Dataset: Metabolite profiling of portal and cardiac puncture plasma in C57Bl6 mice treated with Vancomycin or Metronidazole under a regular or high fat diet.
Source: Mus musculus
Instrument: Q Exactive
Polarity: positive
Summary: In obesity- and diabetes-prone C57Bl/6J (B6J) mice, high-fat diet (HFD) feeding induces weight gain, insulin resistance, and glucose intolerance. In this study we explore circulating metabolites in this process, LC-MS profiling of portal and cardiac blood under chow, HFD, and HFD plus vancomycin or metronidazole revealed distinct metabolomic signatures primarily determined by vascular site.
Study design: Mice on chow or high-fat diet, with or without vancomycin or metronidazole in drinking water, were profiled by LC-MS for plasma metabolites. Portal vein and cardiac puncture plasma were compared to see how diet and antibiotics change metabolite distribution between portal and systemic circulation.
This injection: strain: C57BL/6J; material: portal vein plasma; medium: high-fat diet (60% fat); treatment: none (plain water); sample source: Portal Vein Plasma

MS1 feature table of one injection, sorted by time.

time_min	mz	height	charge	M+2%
9.91	102.033	1.7e5	-	-
9.91	513.317	1.9e5	-	-
9.92	227.112	5.2e5	1	-
9.92	75.100	3.6e5	-	-
9.92	542.333	3.1e5	3	-
9.94	167.012	1.3e6	-	-
9.95	84.959	2.4e5	-	-
9.96	241.153	6.6e5	-	-
9.96	171.148	6.0e5	-	-
9.98	118.086	3.5e5	-	-
9.99	167.012	1.3e6	-	-
10.02	557.007	1.8e5	3	-
10.05	158.026	1.0e6	-	-
10.06	118.085	3.3e5	-	-
10.06	192.073	3.1e5	-	-
10.06	111.038	2.3e5	-	-
10.06	122.546	1.9e5	-	-
10.06	167.012	1.1e6	-	-
10.06	124.086	2.6e5	-	-
10.06	171.148	5.8e5	-	-
10.06	116.070	2.2e5	-	-
10.07	118.086	3.2e5	-	-
10.10	132.101	2.1e5	-	-
10.10	103.122	1.6e5	-	-
10.13	161.128	3.6e5	1	-
10.17	542.668	1.7e5	-	-
10.18	118.086	2.7e5	-	-
10.18	357.210	1.9e5	1	-
10.20	128.070	1.6e5	1	-
10.22	542.333	1.8e5	-	-
10.22	167.012	1.1e6	-	-
10.23	84.959	2.1e5	-	-
10.24	118.086	2.9e5	-	-
10.25	167.012	1.1e6	-	-
10.25	173.077	3.4e5	-	-
10.25	177.122	2.4e5	-	-
10.28	75.100	3.7e5	-	-
10.29	118.086	2.9e5	-	-
10.32	171.148	5.9e5	-	-
10.33	188.115	1.6e5	-	-
